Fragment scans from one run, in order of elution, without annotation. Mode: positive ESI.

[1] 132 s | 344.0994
strong (>30%): 134.0601
medium (5-30%): 135.0648 344.0994

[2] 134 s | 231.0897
strong (>30%): 158.0584 175.0377 215.0554 229.0837 231.0904
medium (5-30%): 158.9982 172.0498 185.9096 214.0577 222.2448

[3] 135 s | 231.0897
strong (>30%): 158.9948 160.0518 186.0597 214.0633 223.1189 229.0886 231.0917
medium (5-30%): 134.0616 153.0761 173.0577

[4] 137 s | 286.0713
strong (>30%): 286.0714
medium (5-30%): 242.0836 243.0580 254.0433 270.0388 271.0540
weak (<5%): 199.0625 226.0506 240.0649 262.9195

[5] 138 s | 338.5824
strong (>30%): 85.0309 147.0694 207.0667 253.0279 326.0547 327.0781
medium (5-30%): 103.0334 163.1497 175.0498 251.0262

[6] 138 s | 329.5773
strong (>30%): 85.0284 129.0562 318.0688 327.0748
medium (5-30%): 149.0598 179.0184 203.0252 239.0671 264.2752 300.0607

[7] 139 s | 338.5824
strong (>30%): 85.0289 129.0536 150.0463 193.0074 207.0649 246.0551 311.1061 318.0626 325.1315 327.0812

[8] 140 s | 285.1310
strong (>30%): 285.1321
medium (5-30%): 98.1232 133.0560 196.9819 203.0749 220.0507 239.0601 257.7670 264.0754 265.0854

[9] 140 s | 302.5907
strong (>30%): 105.0354 259.0966 279.0388 284.0775
medium (5-30%): 97.0266 200.0620 203.1846 219.0656 224.1099 293.0835

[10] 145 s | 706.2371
strong (>30%): 706.2331
medium (5-30%): 325.0746 378.1333 379.1190 396.1447 440.1360 498.1748 499.1829 542.1542 560.1728

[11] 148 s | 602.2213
strong (>30%): 234.1136 602.2257
medium (5-30%): 172.0792 190.0890 237.0215 292.0594 345.2455 362.1200 565.1373 600.2787

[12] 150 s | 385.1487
strong (>30%): 121.0282 223.0966 367.1453 385.1543
medium (5-30%): 139.0408 161.0969 347.0738 361.0664 379.0750 382.9314

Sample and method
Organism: Citrus sinensis
Mass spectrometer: maXis 4G
Preparation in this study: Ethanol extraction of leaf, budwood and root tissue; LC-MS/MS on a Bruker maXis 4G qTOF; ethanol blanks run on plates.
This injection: strain: Parson Brown scion; health: Sick; genotype: rootstock Sour Orange; disease rating: 3.5; extract: ethanol; material: Roots; setting: orchard grove
Project: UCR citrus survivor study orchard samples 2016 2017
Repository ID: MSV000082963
